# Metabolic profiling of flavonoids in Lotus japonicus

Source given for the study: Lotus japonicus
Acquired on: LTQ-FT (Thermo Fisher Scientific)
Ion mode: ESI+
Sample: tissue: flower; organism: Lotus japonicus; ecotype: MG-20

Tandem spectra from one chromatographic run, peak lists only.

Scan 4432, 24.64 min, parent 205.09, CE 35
mass_to_charge = [188.09, 189.16];
RelativeIntensity = [100.00, 9.92];

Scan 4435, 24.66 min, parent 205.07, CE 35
mass_to_charge = [188.08, 189.08];
RelativeIntensity = [100.00, 11.76];

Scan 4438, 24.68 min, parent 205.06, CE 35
mass_to_charge = [188.03, 189.12];
RelativeIntensity = [100.00, 10.71];

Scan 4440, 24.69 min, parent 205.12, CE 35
mass_to_charge = [188.06, 189.08];
RelativeIntensity = [100.00, 10.12];

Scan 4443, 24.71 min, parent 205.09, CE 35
mass_to_charge = [188.03, 189.03];
RelativeIntensity = [100.00, 11.69];

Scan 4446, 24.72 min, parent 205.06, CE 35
mass_to_charge = [188.05, 189.09];
RelativeIntensity = [100.00, 13.27];

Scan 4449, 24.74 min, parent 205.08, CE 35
mass_to_charge = [188.04, 189.03];
RelativeIntensity = [100.00, 11.19];

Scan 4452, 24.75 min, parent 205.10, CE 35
mass_to_charge = [188.05, 189.08];
RelativeIntensity = [100.00, 11.08];

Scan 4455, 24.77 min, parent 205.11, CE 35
mass_to_charge = [188.08, 189.16];
RelativeIntensity = [100.00, 11.55];

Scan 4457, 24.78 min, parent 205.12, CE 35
mass_to_charge = [188.03, 189.04];
RelativeIntensity = [100.00, 10.03];

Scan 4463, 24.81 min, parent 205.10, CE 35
mass_to_charge = [188.08, 189.07];
RelativeIntensity = [100.00, 10.50];

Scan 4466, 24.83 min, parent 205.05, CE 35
mass_to_charge = [188.08, 189.07];
RelativeIntensity = [100.00, 10.05];

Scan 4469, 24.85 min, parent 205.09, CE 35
mass_to_charge = [188.08, 189.08];
RelativeIntensity = [100.00, 9.91];

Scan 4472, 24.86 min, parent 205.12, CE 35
mass_to_charge = [188.08, 189.09];
RelativeIntensity = [100.00, 9.69];

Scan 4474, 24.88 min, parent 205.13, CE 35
mass_to_charge = [188.09, 189.06];
RelativeIntensity = [100.00, 10.38];

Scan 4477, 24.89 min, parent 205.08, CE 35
mass_to_charge = [188.06, 189.09];
RelativeIntensity = [100.00, 10.14];

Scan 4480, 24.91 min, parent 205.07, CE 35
mass_to_charge = [188.09, 189.08];
RelativeIntensity = [100.00, 9.82];

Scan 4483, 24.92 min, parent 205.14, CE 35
mass_to_charge = [188.09, 189.07];
RelativeIntensity = [100.00, 9.89];

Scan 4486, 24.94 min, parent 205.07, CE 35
mass_to_charge = [188.05, 189.01];
RelativeIntensity = [100.00, 10.91];

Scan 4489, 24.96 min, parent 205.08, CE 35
mass_to_charge = [188.08, 189.19];
RelativeIntensity = [100.00, 10.19];

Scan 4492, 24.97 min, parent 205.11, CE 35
mass_to_charge = [188.05, 189.00];
RelativeIntensity = [100.00, 12.45];

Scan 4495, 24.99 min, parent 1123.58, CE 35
mass_to_charge = [863.39, 864.60, 898.57, 976.17, 994.55, 995.68, 996.66, 1037.77, 1038.67, 1039.69, 1061.50, 1062.79, 1065.61, 1066.60, 1067.71, 1095.66, 1096.85, 1105.68, 1106.66, 1107.74];
RelativeIntensity = [2.28, 1.53, 1.62, 1.11, 6.38, 4.65, 1.53, 3.18, 2.25, 1.67, 1.41, 1.42, 100.00, 65.72, 22.05, 3.74, 3.01, 24.07, 13.24, 5.18];

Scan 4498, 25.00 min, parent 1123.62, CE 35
mass_to_charge = [863.44, 898.50, 899.67, 994.61, 995.64, 996.72, 1037.70, 1038.69, 1039.63, 1061.76, 1065.66, 1066.66, 1067.74, 1095.67, 1096.67, 1105.68, 1106.70, 1107.64];
RelativeIntensity = [3.11, 1.34, 1.16, 7.45, 3.78, 1.38, 4.02, 2.46, 1.22, 1.11, 100.00, 59.28, 19.42, 3.16, 3.04, 24.00, 15.82, 3.98];

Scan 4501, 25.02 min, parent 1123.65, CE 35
mass_to_charge = [863.47, 864.51, 881.51, 898.58, 994.57, 995.56, 1037.62, 1038.58, 1061.74, 1062.82, 1065.58, 1066.61, 1067.68, 1095.69, 1096.70, 1105.67, 1106.64, 1107.77];
RelativeIntensity = [2.79, 1.43, 1.12, 1.23, 7.95, 4.93, 2.86, 2.55, 1.19, 1.20, 100.00, 62.40, 21.73, 5.15, 2.32, 25.17, 15.60, 5.97];

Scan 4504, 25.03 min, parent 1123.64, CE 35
mass_to_charge = [863.54, 864.46, 898.52, 966.56, 994.57, 995.71, 1037.65, 1038.62, 1061.68, 1062.93, 1065.64, 1066.66, 1067.69, 1095.67, 1096.67, 1105.66, 1106.66, 1107.76];
RelativeIntensity = [2.23, 1.04, 1.72, 1.15, 6.96, 4.29, 2.24, 1.45, 1.06, 1.40, 100.00, 58.45, 16.87, 3.12, 1.89, 21.24, 14.72, 6.74];

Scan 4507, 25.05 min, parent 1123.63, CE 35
mass_to_charge = [863.53, 864.56, 898.61, 994.58, 995.58, 996.61, 1037.59, 1038.49, 1065.64, 1066.66, 1067.68, 1095.68, 1096.71, 1105.66, 1106.66, 1107.59];
RelativeIntensity = [2.75, 1.52, 2.12, 7.57, 4.15, 1.07, 3.43, 3.15, 100.00, 56.98, 15.36, 3.42, 1.89, 22.69, 16.00, 5.45];

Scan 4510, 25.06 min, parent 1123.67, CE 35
mass_to_charge = [863.57, 864.56, 898.58, 948.69, 976.62, 994.53, 995.60, 996.72, 1037.64, 1038.85, 1039.67, 1061.70, 1065.61, 1066.66, 1067.67, 1095.73, 1096.74, 1105.71, 1106.73, 1107.80];
RelativeIntensity = [4.10, 1.25, 1.20, 1.97, 1.38, 8.76, 3.56, 2.08, 2.71, 2.74, 1.03, 1.35, 100.00, 63.67, 19.75, 3.85, 1.44, 24.05, 16.48, 3.75];

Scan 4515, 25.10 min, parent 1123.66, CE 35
mass_to_charge = [767.49, 863.31, 864.54, 898.55, 948.71, 976.59, 994.61, 995.66, 1021.67, 1037.63, 1038.66, 1061.67, 1065.62, 1066.64, 1067.73, 1095.61, 1096.72, 1105.68, 1106.70, 1107.72];
RelativeIntensity = [1.43, 2.52, 1.54, 1.82, 1.28, 1.33, 7.20, 3.62, 1.17, 2.86, 2.47, 1.01, 100.00, 61.87, 20.30, 3.99, 2.15, 26.32, 15.03, 7.10];

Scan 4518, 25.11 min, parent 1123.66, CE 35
mass_to_charge = [863.41, 864.54, 898.53, 899.55, 948.61, 994.54, 995.62, 1021.68, 1037.67, 1038.67, 1061.63, 1065.65, 1066.65, 1067.71, 1095.82, 1096.70, 1097.74, 1105.67, 1106.67, 1107.68];
RelativeIntensity = [3.29, 1.33, 1.51, 1.38, 1.08, 8.69, 3.89, 1.10, 4.25, 2.78, 2.04, 100.00, 58.25, 18.64, 3.36, 2.84, 1.14, 24.60, 15.30, 5.59];

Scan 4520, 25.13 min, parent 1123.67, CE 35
mass_to_charge = [767.57, 863.61, 864.54, 881.55, 898.65, 948.65, 994.62, 995.60, 996.72, 1037.59, 1038.55, 1039.62, 1061.75, 1065.65, 1066.65, 1067.62, 1095.63, 1096.60, 1105.69, 1106.69, 1107.75];
RelativeIntensity = [1.02, 2.83, 1.07, 1.18, 1.53, 1.16, 6.76, 5.10, 1.00, 3.57, 2.50, 1.15, 1.62, 100.00, 61.18, 17.91, 4.35, 2.52, 22.31, 15.56, 4.97];
